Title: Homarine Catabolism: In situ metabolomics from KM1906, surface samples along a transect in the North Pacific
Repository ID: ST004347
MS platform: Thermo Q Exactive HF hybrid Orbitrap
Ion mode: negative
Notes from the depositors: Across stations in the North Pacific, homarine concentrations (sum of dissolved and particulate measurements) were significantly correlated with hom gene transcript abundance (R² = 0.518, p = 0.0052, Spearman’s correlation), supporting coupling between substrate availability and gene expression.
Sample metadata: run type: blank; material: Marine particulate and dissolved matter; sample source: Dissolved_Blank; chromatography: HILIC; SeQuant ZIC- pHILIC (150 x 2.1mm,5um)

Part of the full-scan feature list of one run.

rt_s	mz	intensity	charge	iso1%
619	86.024	1.4e5	-	-
619	147.067	1.4e5	-	-
619	175.062	1.3e5	-	-
619	173.082	1.0e5	-	-
619	93.008	9.9e4	-	-
619	162.067	9.6e4	-	-
619	146.072	9.2e4	-	-
619	198.079	7.6e4	-	-
619	74.993	7.6e4	-	-
621	116.006	1.3e5	-	-
622	96.959	6.1e4	-	-
623	156.954	2.8e5	-	-
623	298.914	7.9e4	-	-
623	334.881	7.9e4	-	-
623	228.915	6.5e4	-	-
623	233.009	6.4e4	-	-
624	146.097	7.3e4	-	-
625	114.019	4.5e4	-	-
625	124.042	4.4e4	-	-
626	140.965	1.0e5	-	-
626	72.992	6.9e4	-	-
627	334.897	6.6e4	-	-
628	358.881	6.4e4	-	-
629	222.927	8.0e4	-	-
629	161.045	7.7e4	-	-
629	406.869	5.8e4	-	-
630	215.082	5.9e4	-	-
631	172.040	8.2e4	-	-
631	89.023	6.0e4	-	-
632	157.012	9.8e4	-	-
632	157.989	7.1e4	-	-
632	283.630	6.7e4	-	-
632	63.961	5.9e4	-	-
632	93.018	4.9e4	-	-
633	78.966	1.1e5	-	-
633	227.069	9.0e4	-	-
633	146.965	5.8e4	-	-
633	167.057	5.7e4	-	-
634	61.115	2.3e5	-	-
634	216.030	1.2e5	-	-
634	129.055	6.4e4	-	-
635	96.969	9.4e4	-	-
635	171.139	9.0e4	-	-
635	215.082	7.0e4	-	-
636	82.029	1.7e5	-	-
636	136.051	1.3e5	-	-
636	81.045	1.2e5	-	-
636	95.024	9.8e4	-	-
636	178.962	9.0e4	-	-
636	137.035	7.7e4	-	-
636	268.908	7.5e4	-	-
636	110.035	7.2e4	-	-
636	74.024	5.5e4	-	-
637	91.029	3.1e5	-	-
637	145.051	2.8e5	-	-
637	118.040	2.2e5	-	-
637	130.040	2.1e5	-	-
637	92.024	2.0e5	-	-
637	148.051	2.0e5	-	-
637	157.051	1.9e5	-	-
637	171.067	1.9e5	-	-
637	163.062	1.8e5	-	-
637	121.051	1.8e5	-	-
637	133.051	1.5e5	-	-
637	105.045	1.5e5	-	-
637	212.019	1.5e5	-	-
637	159.067	1.3e5	-	-
637	122.035	1.2e5	-	-
637	150.067	1.2e5	-	-
638	334.897	6.3e4	-	-
640	328.879	8.0e4	-	-
640	208.025	6.1e4	-	-
641	155.009	1.2e5	-	-
642	93.017	8.9e4	-	-
643	138.019	1.8e5	-	-
643	212.016	1.3e5	-	-
643	227.067	9.5e4	-	-
644	94.029	1.2e5	-	-
644	137.035	7.5e4	-	-
645	211.913	3.3e5	-	-
645	212.235	2.2e5	-	-
645	283.630	6.9e4	-	-
646	61.017	3.3e5	-	-
646	212.240	1.1e5	-	-
646	115.003	4.7e4	-	-
647	133.051	1.1e5	-	-
647	88.003	7.7e4	-	-
648	332.885	1.1e5	-	-
648	117.018	7.6e4	-	-
648	150.067	5.0e4	-	-
649	146.097	6.5e4	-	-
650	272.884	7.4e4	-	-
651	156.954	2.5e5	-	-
651	74.024	5.4e4	-	-
652	89.023	5.2e4	-	-
653	178.963	6.9e4	-	-
653	79.956	5.7e4	-	-
653	173.961	4.4e4	-	-
655	83.024	3.2e5	-	-
655	77.968	1.1e5	-	-
